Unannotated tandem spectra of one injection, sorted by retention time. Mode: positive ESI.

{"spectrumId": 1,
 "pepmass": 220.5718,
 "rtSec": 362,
 "peak_list": [[91.0565, 197], [105.0303, 999], [139.0848, 169], [161.0769, 265], [162.8648, 152], [163.0383, 293], [163.0770, 730], [197.0011, 281], [215.0197, 341], [216.0263, 189]]}

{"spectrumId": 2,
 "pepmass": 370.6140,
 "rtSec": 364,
 "peak_list": [[105.0344, 778], [106.0388, 104], [107.0412, 23], [163.0757, 999], [164.0810, 62], [190.9961, 22], [209.0331, 21], [212.9888, 30], [233.0112, 21], [253.0179, 70], [277.0222, 22], [297.2549, 26], [311.0214, 19], [311.0600, 60], [317.0123, 60], [357.0235, 68], [368.1090, 24], [368.1447, 25]]}

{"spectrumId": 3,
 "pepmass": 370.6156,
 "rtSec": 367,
 "peak_list": [[99.0785, 34], [105.0009, 24], [105.0338, 581], [106.0349, 51], [163.0005, 36], [163.0418, 71], [163.0757, 999], [164.0754, 124], [165.0807, 30], [252.9886, 27], [253.0188, 43], [293.0518, 25], [311.0387, 26], [312.0591, 40], [313.0444, 34], [316.9980, 30], [368.1435, 43], [368.2558, 27]]}

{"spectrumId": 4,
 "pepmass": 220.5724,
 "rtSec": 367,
 "peak_list": [[104.9946, 126], [105.0355, 629], [123.1150, 118], [163.0292, 123], [163.0737, 999], [164.0383, 118], [182.9822, 98], [197.0165, 80], [200.9947, 175]]}

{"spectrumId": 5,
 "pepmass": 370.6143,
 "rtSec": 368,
 "peak_list": [[105.0118, 96], [105.0339, 767], [163.0744, 999], [164.0771, 174], [203.1432, 130], [223.0465, 104], [229.1443, 89], [253.0069, 95], [278.1362, 95], [309.2291, 96], [310.9010, 102], [329.1715, 91], [336.2542, 87], [343.1204, 87], [353.2759, 104], [368.1429, 274], [368.2115, 150], [368.2525, 756]]}

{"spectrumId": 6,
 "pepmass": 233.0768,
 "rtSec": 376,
 "peak_list": [[85.0978, 54], [129.0257, 36], [137.1338, 37], [166.9751, 39], [167.0063, 41], [184.9897, 50], [185.0158, 41], [203.0213, 37], [210.1047, 36], [213.0565, 13], [231.0741, 22], [233.0794, 999]]}

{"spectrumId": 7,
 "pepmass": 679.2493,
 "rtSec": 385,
 "peak_list": [[133.0880, 44], [177.1100, 16], [243.0903, 17], [255.1675, 13], [337.1033, 550], [338.1068, 107], [339.1167, 15], [365.0264, 20], [365.1327, 999], [366.1360, 248], [367.1424, 37], [367.2371, 55], [381.2484, 31], [383.2001, 13], [386.2912, 30], [530.3046, 15], [677.3208, 21], [677.4268, 39]]}

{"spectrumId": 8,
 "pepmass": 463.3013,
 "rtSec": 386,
 "peak_list": [[86.1007, 28], [89.0604, 40], [133.0849, 81], [163.0805, 49], [177.1165, 28], [189.0471, 28], [232.1180, 27], [254.1212, 27], [261.1078, 36], [283.1841, 28], [309.0741, 34], [393.1870, 27], [401.3360, 30], [439.7647, 34], [446.3407, 28], [461.2103, 52], [461.2921, 64], [463.3000, 999]]}

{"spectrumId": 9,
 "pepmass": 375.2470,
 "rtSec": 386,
 "peak_list": [[104.8721, 527], [107.0753, 834], [125.0972, 472], [133.0633, 406], [149.0599, 604], [163.0765, 999], [177.0634, 549], [183.0981, 713], [185.1110, 494], [195.0914, 802], [215.0328, 615], [249.0442, 538], [249.0891, 736], [255.2021, 527], [319.3003, 395], [351.1735, 483], [353.1967, 417], [371.1718, 505]]}

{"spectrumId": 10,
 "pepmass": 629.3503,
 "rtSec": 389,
 "peak_list": [[101.0610, 46], [129.0506, 76], [179.1042, 67], [183.0880, 47], [183.1111, 41], [197.1131, 120], [201.0835, 56], [201.1088, 186], [215.1269, 344], [216.1260, 62], [269.1815, 38], [338.1014, 39], [415.2267, 171], [416.2457, 63], [429.2377, 41], [447.3784, 42], [557.2998, 40], [629.3468, 999]]}

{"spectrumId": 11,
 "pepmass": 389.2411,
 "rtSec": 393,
 "peak_list": [[83.0844, 9], [139.0338, 9], [149.0569, 8], [177.1112, 13], [179.1198, 8], [185.1139, 178], [186.1116, 15], [209.1004, 8], [239.1296, 9], [239.1617, 8], [249.0153, 10], [249.0847, 504], [249.9658, 8], [250.0909, 39], [283.1780, 10], [369.3016, 8], [387.2115, 8], [389.2428, 999]]}

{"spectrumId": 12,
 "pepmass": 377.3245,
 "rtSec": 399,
 "peak_list": [[89.0568, 85], [101.0592, 127], [111.0378, 142], [127.1441, 82], [127.1522, 105], [129.0533, 124], [177.1110, 119], [195.0788, 137], [195.1195, 663], [196.1329, 72], [215.1292, 141], [255.1862, 178], [271.2625, 122], [273.1934, 97], [341.2639, 593], [342.2699, 127], [359.2643, 163], [377.3196, 999]]}

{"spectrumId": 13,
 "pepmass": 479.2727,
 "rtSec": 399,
 "peak_list": [[136.9988, 238], [172.9994, 65], [175.0235, 48], [191.0065, 104], [193.0673, 93], [200.9975, 79], [219.0034, 999], [220.0009, 72], [237.0153, 121], [249.1200, 76], [275.0669, 205], [293.0764, 92], [349.1389, 356], [350.1450, 63], [405.2068, 337], [423.2128, 177], [465.3722, 76], [479.2746, 639]]}

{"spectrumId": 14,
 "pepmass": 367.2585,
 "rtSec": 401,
 "peak_list": [[89.0624, 43], [135.1146, 40], [145.1198, 206], [146.1324, 52], [162.9821, 87], [163.1378, 40], [171.0426, 59], [180.9908, 109], [227.1034, 941], [228.1069, 76], [234.9971, 39], [237.0532, 42], [247.8557, 50], [321.2099, 44], [321.2584, 45], [325.1908, 150], [365.1306, 999], [367.2586, 271]]}

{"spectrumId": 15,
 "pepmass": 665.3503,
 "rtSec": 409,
 "peak_list": [[175.0989, 21], [209.1009, 20], [227.1260, 17], [276.9711, 14], [304.1875, 16], [311.2632, 36], [325.1497, 24], [325.1977, 134], [326.2026, 39], [337.1030, 16], [355.2802, 31], [365.0544, 15], [365.1363, 222], [366.1413, 64], [381.2601, 87], [663.2952, 19], [663.4628, 697], [665.3522, 999]]}

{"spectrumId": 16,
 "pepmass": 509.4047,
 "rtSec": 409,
 "peak_list": [[89.0206, 122], [89.0610, 472], [100.1243, 121], [133.0853, 317], [177.1106, 371], [179.1220, 116], [183.2116, 218], [221.1332, 187], [239.1545, 190], [271.2581, 189], [283.1609, 130], [315.2904, 283], [316.2967, 158], [325.2376, 131], [327.1992, 999], [328.2114, 272], [507.3227, 192], [509.3986, 843]]}

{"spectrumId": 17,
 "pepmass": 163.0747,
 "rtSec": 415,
 "peak_list": [[105.0312, 631], [106.0277, 110], [109.1059, 77], [112.9494, 103], [149.1200, 103], [163.0727, 999]]}

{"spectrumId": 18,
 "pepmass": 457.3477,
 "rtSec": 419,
 "peak_list": [[99.0676, 18], [123.1128, 43], [131.0260, 18], [137.0887, 19], [149.1302, 18], [165.1663, 21], [223.1706, 20], [246.2168, 23], [253.0800, 22], [273.0507, 21], [327.1405, 19], [355.2589, 23], [383.2283, 19], [383.3249, 19], [393.8820, 18], [441.3249, 20], [444.9653, 18], [457.3486, 999]]}

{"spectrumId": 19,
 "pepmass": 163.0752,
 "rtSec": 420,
 "peak_list": [[105.0009, 370], [105.0364, 999]]}

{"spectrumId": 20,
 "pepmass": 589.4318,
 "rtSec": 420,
 "peak_list": [[163.0870, 19], [164.0792, 31], [164.1231, 20], [217.1573, 20], [275.2112, 19], [285.1905, 22], [289.2037, 19], [318.1772, 19], [351.2798, 21], [381.2613, 47], [409.3244, 19], [409.3544, 41], [410.3421, 26], [411.3603, 23], [427.3161, 18], [587.3573, 24], [587.3984, 18], [589.4294, 999]]}

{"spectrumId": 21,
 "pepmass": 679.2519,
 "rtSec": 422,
 "peak_list": [[203.1006, 29], [227.1314, 34], [249.1438, 41], [264.1292, 28], [265.0434, 31], [337.0383, 41], [337.1071, 612], [338.1075, 73], [338.1651, 26], [339.1182, 51], [347.1536, 34], [365.1349, 999], [366.1000, 46], [366.1388, 227], [514.4476, 27], [677.2065, 38], [677.3729, 42], [677.4748, 133]]}

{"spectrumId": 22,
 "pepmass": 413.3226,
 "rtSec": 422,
 "peak_list": [[125.0621, 76], [135.1118, 67], [163.0765, 80], [171.1091, 75], [175.1105, 79], [183.1264, 88], [251.1937, 83], [269.2349, 82], [295.2240, 69], [308.8757, 78], [313.2568, 119], [323.1699, 66], [352.2853, 74], [365.1984, 105], [411.2212, 88], [411.2722, 96], [411.3549, 485], [413.3213, 999]]}

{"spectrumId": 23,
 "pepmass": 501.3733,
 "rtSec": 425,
 "peak_list": [[181.1308, 48], [197.1136, 35], [223.0324, 44], [226.0807, 35], [261.1015, 48], [262.0693, 31], [262.1162, 34], [263.1981, 32], [275.1821, 41], [295.2065, 35], [307.1459, 40], [343.1552, 33], [355.2740, 56], [383.2396, 32], [399.1864, 45], [481.3506, 49], [498.3487, 35], [501.3676, 999]]}

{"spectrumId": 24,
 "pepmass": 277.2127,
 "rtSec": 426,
 "peak_list": [[99.0492, 999], [209.1474, 827], [235.1630, 562], [275.2746, 312]]}

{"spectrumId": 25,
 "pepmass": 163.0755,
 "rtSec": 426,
 "peak_list": [[105.0271, 239], [163.0745, 999]]}

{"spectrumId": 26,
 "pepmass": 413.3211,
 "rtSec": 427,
 "peak_list": [[91.0354, 40], [109.0649, 28], [123.0835, 29], [141.0872, 28], [175.1447, 30], [183.1133, 49], [201.0985, 28], [231.1938, 25], [314.3029, 40], [329.1800, 31], [377.3160, 60], [385.7419, 39], [393.3197, 27], [411.1568, 30], [411.1946, 31], [411.3232, 67], [411.3607, 144], [413.3177, 999]]}

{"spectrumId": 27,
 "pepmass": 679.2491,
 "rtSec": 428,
 "peak_list": [[167.1030, 56], [233.1729, 57], [252.0513, 58], [301.0834, 68], [337.1054, 582], [337.1748, 85], [338.1066, 122], [349.2554, 94], [350.2725, 63], [353.2672, 73], [365.0472, 87], [365.1371, 999], [366.1360, 274], [367.1440, 58], [556.1761, 57], [676.4472, 116], [677.2092, 74], [677.4777, 176]]}

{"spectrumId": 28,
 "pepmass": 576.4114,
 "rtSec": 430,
 "peak_list": [[129.0571, 502], [201.1121, 657], [215.1235, 648], [216.1245, 258], [255.1964, 495], [261.1082, 435], [287.1784, 486], [327.2538, 225], [337.1001, 659], [338.1101, 387], [341.2688, 999], [342.2648, 306], [365.1256, 798], [415.2328, 731], [487.3210, 671], [541.3719, 599], [559.3685, 904], [560.3798, 269]]}

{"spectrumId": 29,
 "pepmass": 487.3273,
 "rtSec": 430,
 "peak_list": [[112.0747, 486], [117.0608, 805], [127.1161, 530], [161.0944, 601], [183.0666, 460], [245.1387, 999], [316.1750, 557], [341.2413, 884], [341.2791, 946], [363.1732, 548], [384.2785, 468], [385.2886, 495], [441.3336, 504], [453.2404, 557], [467.3175, 919], [468.3281, 805], [471.1917, 477], [485.3322, 522]]}

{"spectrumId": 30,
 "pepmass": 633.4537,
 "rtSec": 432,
 "peak_list": [[108.0476, 14], [159.0938, 22], [170.9857, 14], [212.1364, 13], [223.1003, 14], [241.0738, 19], [255.1619, 18], [261.1185, 28], [271.2036, 14], [277.1443, 20], [309.2778, 15], [321.1647, 14], [338.0928, 15], [553.4092, 16], [613.4449, 21], [631.3834, 72], [631.4297, 87], [633.4501, 999]]}

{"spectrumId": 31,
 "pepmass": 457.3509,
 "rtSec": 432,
 "peak_list": [[95.0976, 62], [97.0939, 60], [127.0412, 60], [131.0390, 62], [159.1152, 74], [162.1404, 60], [180.0738, 68], [191.1723, 69], [205.1853, 60], [255.2053, 60], [268.7917, 79], [395.3288, 213], [396.3138, 66], [396.3727, 65], [439.2545, 58], [439.3364, 103], [455.3433, 167], [457.3498, 999]]}

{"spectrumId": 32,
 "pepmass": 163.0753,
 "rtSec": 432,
 "peak_list": [[105.0387, 128], [163.0771, 999]]}

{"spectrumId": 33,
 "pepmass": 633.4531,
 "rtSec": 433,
 "peak_list": [[190.1178, 118], [197.0991, 102], [233.0204, 83], [261.1077, 129], [299.2482, 94], [307.2592, 102], [333.1520, 87], [338.0747, 91], [351.1754, 83], [351.2383, 99], [370.2230, 85], [425.3168, 105], [447.3069, 88], [595.4643, 90], [630.4542, 102], [631.3433, 102], [631.3948, 272], [633.4525, 999]]}

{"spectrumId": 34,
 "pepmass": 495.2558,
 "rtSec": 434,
 "peak_list": [[135.1073, 29], [165.1642, 22], [183.1045, 21], [260.3044, 21], [307.0833, 25], [323.1418, 23], [383.1292, 54], [383.1647, 21], [439.1693, 56], [439.1937, 91], [440.2007, 58], [441.2061, 34], [442.1460, 21], [457.3155, 30], [457.3388, 26], [475.3300, 23], [493.3480, 29], [495.2520, 999]]}

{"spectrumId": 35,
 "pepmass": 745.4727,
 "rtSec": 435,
 "peak_list": [[129.0564, 199], [147.0656, 166], [183.0999, 587], [201.1087, 999], [255.1595, 119], [255.2019, 323], [327.2509, 284], [329.1587, 186], [401.2194, 350], [402.2121, 212], [473.3046, 130], [529.2596, 295], [530.2596, 128], [545.3511, 153], [601.3215, 186], [673.4176, 303], [674.4236, 213], [743.5046, 115]]}

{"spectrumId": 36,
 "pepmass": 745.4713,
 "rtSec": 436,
 "peak_list": [[111.0427, 260], [129.0563, 438], [183.1038, 376], [201.1123, 999], [202.1139, 258], [255.1950, 408], [273.2068, 199], [327.2498, 358], [329.1583, 417], [401.1758, 176], [401.2213, 783], [402.2263, 291], [473.3098, 310], [529.2647, 539], [530.2764, 180], [601.3158, 257], [673.4230, 623], [745.4695, 190]]}

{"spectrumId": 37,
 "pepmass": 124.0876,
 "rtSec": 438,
 "peak_list": [[123.9693, 46], [124.0694, 216], [124.0878, 999]]}

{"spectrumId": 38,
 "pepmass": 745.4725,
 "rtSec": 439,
 "peak_list": [[129.0545, 307], [183.1030, 269], [201.1115, 793], [255.1931, 659], [273.2069, 199], [327.2486, 490], [329.1537, 305], [345.2634, 274], [401.2145, 999], [402.2203, 228], [473.3081, 397], [527.3574, 164], [529.2608, 348], [545.3653, 180], [601.3229, 294], [655.4097, 178], [673.4065, 546], [674.4182, 217]]}

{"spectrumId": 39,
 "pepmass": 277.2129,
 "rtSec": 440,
 "peak_list": [[111.1150, 388], [117.0690, 988], [123.1169, 611], [180.1512, 153], [209.1269, 999], [218.1095, 506]]}

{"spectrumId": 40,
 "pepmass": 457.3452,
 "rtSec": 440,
 "peak_list": [[180.0985, 242], [203.1770, 212], [215.0204, 219], [233.0822, 239], [273.0285, 431], [274.0219, 357], [371.2845, 212], [413.1781, 414], [414.1320, 306], [414.1874, 999], [415.1636, 222], [415.1931, 212], [441.2411, 215], [441.3165, 343], [441.3625, 343], [455.2164, 205], [455.2653, 363], [455.3352, 343]]}

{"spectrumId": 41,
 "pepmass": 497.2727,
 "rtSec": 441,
 "peak_list": [[95.0895, 112], [137.1321, 93], [211.1240, 170], [212.1315, 90], [249.1735, 84], [259.2089, 118], [269.1290, 121], [295.2069, 154], [296.2236, 173], [319.2538, 108], [323.2048, 100], [385.1642, 125], [457.3323, 96], [477.4030, 109], [481.3248, 83], [495.3107, 118], [495.3577, 147], [497.2762, 999]]}

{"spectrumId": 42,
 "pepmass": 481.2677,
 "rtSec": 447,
 "peak_list": [[127.1031, 13], [146.9732, 12], [185.1105, 98], [196.9978, 42], [209.1596, 13], [211.1272, 12], [305.1382, 13], [309.2132, 12], [341.1117, 518], [342.1139, 79], [418.3515, 12], [423.1989, 25], [425.2250, 13], [461.3788, 15], [479.1213, 12], [479.2619, 264], [479.3286, 18], [481.2673, 999]]}

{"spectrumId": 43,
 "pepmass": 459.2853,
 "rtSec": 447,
 "peak_list": [[89.0524, 188], [95.0875, 104], [145.1225, 581], [151.0030, 77], [173.1250, 77], [175.0155, 272], [197.0105, 135], [199.0121, 83], [215.0148, 83], [217.0385, 160], [236.1623, 73], [263.0666, 127], [319.1228, 999], [320.1018, 111], [320.1304, 165], [325.2274, 72], [457.3465, 289], [459.2888, 880]]}

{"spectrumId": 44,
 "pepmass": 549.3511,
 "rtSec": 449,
 "peak_list": [[185.1138, 80], [191.0084, 17], [247.0667, 23], [265.0837, 117], [266.0834, 26], [291.0919, 24], [321.1445, 32], [322.1443, 25], [405.2233, 19], [405.2458, 17], [409.1304, 19], [409.1957, 247], [410.1932, 60], [459.3114, 19], [461.3090, 16], [547.2603, 17], [547.3621, 21], [549.3510, 999]]}

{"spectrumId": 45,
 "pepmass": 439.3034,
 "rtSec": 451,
 "peak_list": [[97.0644, 29], [109.0982, 28], [119.0790, 38], [135.1209, 26], [157.1049, 29], [173.1330, 26], [177.1652, 31], [187.1492, 33], [201.1427, 29], [213.1596, 41], [272.2477, 30], [379.3033, 30], [405.3209, 49], [405.3539, 65], [423.3199, 35], [423.3574, 119], [437.2841, 130], [439.3016, 999]]}

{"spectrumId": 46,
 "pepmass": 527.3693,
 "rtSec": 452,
 "peak_list": [[89.0584, 191], [107.0722, 180], [135.0855, 119], [145.1228, 999], [161.1010, 117], [195.0937, 108], [269.0620, 108], [291.0741, 208], [383.2597, 136], [385.1168, 138], [387.1232, 181], [387.2203, 463], [401.2612, 102], [423.2104, 102], [525.2830, 122], [525.3514, 102], [525.3828, 155], [527.3771, 742]]}

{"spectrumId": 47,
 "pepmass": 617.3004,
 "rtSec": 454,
 "peak_list": [[91.0987, 87], [121.0919, 107], [125.0248, 84], [143.1015, 98], [149.1366, 100], [205.1435, 76], [269.1372, 147], [280.2101, 98], [315.1022, 127], [317.1578, 139], [321.1900, 95], [333.1175, 111], [375.9834, 76], [389.1796, 162], [507.4089, 76], [615.3382, 435], [615.3807, 279], [617.3036, 999]]}

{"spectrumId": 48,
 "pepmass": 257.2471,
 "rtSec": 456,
 "peak_list": [[90.0594, 575], [97.0946, 821], [103.0775, 616], [104.0617, 630], [107.0873, 575], [119.0904, 835], [123.1142, 575], [135.1154, 903], [153.1306, 999], [187.1035, 671], [201.1369, 589], [201.1882, 684], [202.1631, 479], [203.1411, 630], [217.9567, 630], [237.2194, 575]]}

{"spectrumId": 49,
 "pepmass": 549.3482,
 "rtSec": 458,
 "peak_list": [[143.1038, 38], [185.1164, 151], [191.9783, 43], [233.0740, 42], [265.0132, 41], [265.0847, 141], [309.2683, 44], [337.0422, 39], [337.1064, 126], [338.1114, 77], [378.2310, 47], [405.2288, 77], [406.2384, 50], [409.1926, 119], [546.3936, 41], [546.4927, 43], [547.3669, 42], [549.3491, 999]]}

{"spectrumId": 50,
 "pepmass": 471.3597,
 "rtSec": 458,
 "peak_list": [[99.0409, 61], [105.0708, 64], [129.0554, 80], [145.1091, 69], [179.1050, 75], [233.0739, 73], [273.1739, 66], [299.1216, 63], [319.1129, 63], [319.1420, 67], [327.1266, 58], [350.0099, 74], [423.3093, 67], [427.2061, 78], [428.2060, 72], [451.3400, 70], [469.3016, 152], [471.3665, 999]]}

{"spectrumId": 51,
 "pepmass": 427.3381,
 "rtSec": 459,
 "peak_list": [[109.0637, 48], [137.1449, 54], [139.1165, 70], [147.1287, 54], [173.1292, 51], [177.1218, 48], [203.1834, 53], [217.1554, 48], [222.1251, 48], [233.1558, 76], [263.2404, 56], [273.0114, 116], [301.1740, 55], [383.3672, 51], [411.3148, 67], [425.0740, 72], [425.3381, 164], [427.3345, 999]]}

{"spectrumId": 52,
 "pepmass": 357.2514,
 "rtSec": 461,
 "peak_list": [[100.0683, 53], [109.1059, 41], [123.0785, 70], [147.0710, 67], [158.8951, 47], [163.0541, 25], [253.2185, 56], [273.1947, 51], [277.2060, 36], [319.2536, 63], [323.3074, 35], [337.2454, 38], [339.2109, 32], [341.2573, 29], [355.2321, 48], [355.2733, 262], [355.3238, 58], [357.2509, 999]]}

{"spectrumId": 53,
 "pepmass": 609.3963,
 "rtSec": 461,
 "peak_list": [[215.0923, 45], [215.1539, 48], [227.1380, 44], [255.1218, 42], [267.1555, 67], [278.2257, 41], [309.2789, 50], [324.1781, 48], [327.2279, 66], [371.2215, 42], [459.2264, 58], [523.3385, 59], [564.9374, 50], [589.3956, 46], [606.3815, 67], [607.3706, 60], [607.4353, 53], [609.3958, 999]]}

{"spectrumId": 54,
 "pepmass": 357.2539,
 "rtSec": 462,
 "peak_list": [[105.0244, 100], [119.0896, 63], [129.0568, 78], [171.0325, 33], [215.0996, 76], [245.1275, 110], [249.1071, 88], [267.0938, 102], [273.2027, 78], [296.2060, 141], [314.2959, 59], [330.0750, 55], [332.3063, 154], [339.2558, 129], [343.1560, 94], [354.2953, 35], [355.2794, 999], [357.2529, 997]]}

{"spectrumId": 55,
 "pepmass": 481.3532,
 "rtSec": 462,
 "peak_list": [[163.0846, 53], [201.0351, 47], [207.1053, 49], [227.1232, 79], [246.2331, 46], [299.2520, 54], [340.9785, 47], [341.2677, 76], [367.1790, 55], [401.2128, 70], [419.1526, 47], [421.2766, 65], [423.2977, 61], [429.3180, 59], [431.3553, 72], [463.3342, 71], [479.3256, 68], [481.3467, 999]]}

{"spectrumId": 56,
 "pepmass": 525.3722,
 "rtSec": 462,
 "peak_list": [[95.0368, 63], [149.1408, 85], [171.1004, 63], [189.0359, 72], [191.0955, 93], [199.1442, 70], [201.1498, 83], [203.1772, 66], [217.1352, 89], [264.0595, 74], [273.1306, 65], [281.1862, 98], [314.2511, 88], [367.3350, 88], [464.2394, 81], [522.3307, 97], [523.2751, 141], [523.3683, 999]]}

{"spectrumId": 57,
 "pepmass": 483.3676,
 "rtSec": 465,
 "peak_list": [[95.0832, 139], [97.1026, 131], [99.0469, 155], [101.0520, 184], [101.0631, 229], [112.0733, 131], [125.1008, 136], [187.1036, 160], [189.0818, 139], [189.1159, 280], [201.1082, 203], [209.1145, 165], [329.1687, 155], [341.1120, 160], [445.3555, 139], [481.2845, 139], [481.3545, 777], [483.3741, 999]]}

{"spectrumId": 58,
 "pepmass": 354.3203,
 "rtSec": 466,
 "peak_list": [[98.0941, 382], [111.0777, 207], [119.0749, 297], [125.0812, 231], [181.1743, 330], [215.1818, 269], [227.1979, 245], [235.2478, 245], [241.1845, 245], [249.2105, 311], [283.2523, 259], [313.2939, 259], [331.2835, 396], [331.2986, 457], [333.2789, 212], [335.3301, 231], [352.2780, 320], [354.3222, 999]]}

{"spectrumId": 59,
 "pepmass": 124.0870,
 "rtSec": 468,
 "peak_list": [[83.0583, 104], [124.0858, 999]]}

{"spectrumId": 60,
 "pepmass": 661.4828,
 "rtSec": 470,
 "peak_list": [[117.0765, 36], [175.1293, 30], [207.0910, 35], [215.1457, 36], [233.1816, 35], [247.2325, 41], [269.1382, 30], [311.2511, 32], [331.1819, 41], [343.1964, 31], [348.3239, 39], [389.1682, 34], [395.2779, 59], [396.2740, 31], [645.4805, 33], [658.4745, 37], [659.3422, 38], [661.4859, 999]]}

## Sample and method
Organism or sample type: Homo sapiens
Acquired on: maXis
Preparation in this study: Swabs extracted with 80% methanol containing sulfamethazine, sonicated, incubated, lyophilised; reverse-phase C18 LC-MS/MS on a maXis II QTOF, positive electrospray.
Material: skin swab
Clinical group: deceased
Extract: 80% methanol
Method: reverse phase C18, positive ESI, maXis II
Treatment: decomposition of donor body outdoors
Project: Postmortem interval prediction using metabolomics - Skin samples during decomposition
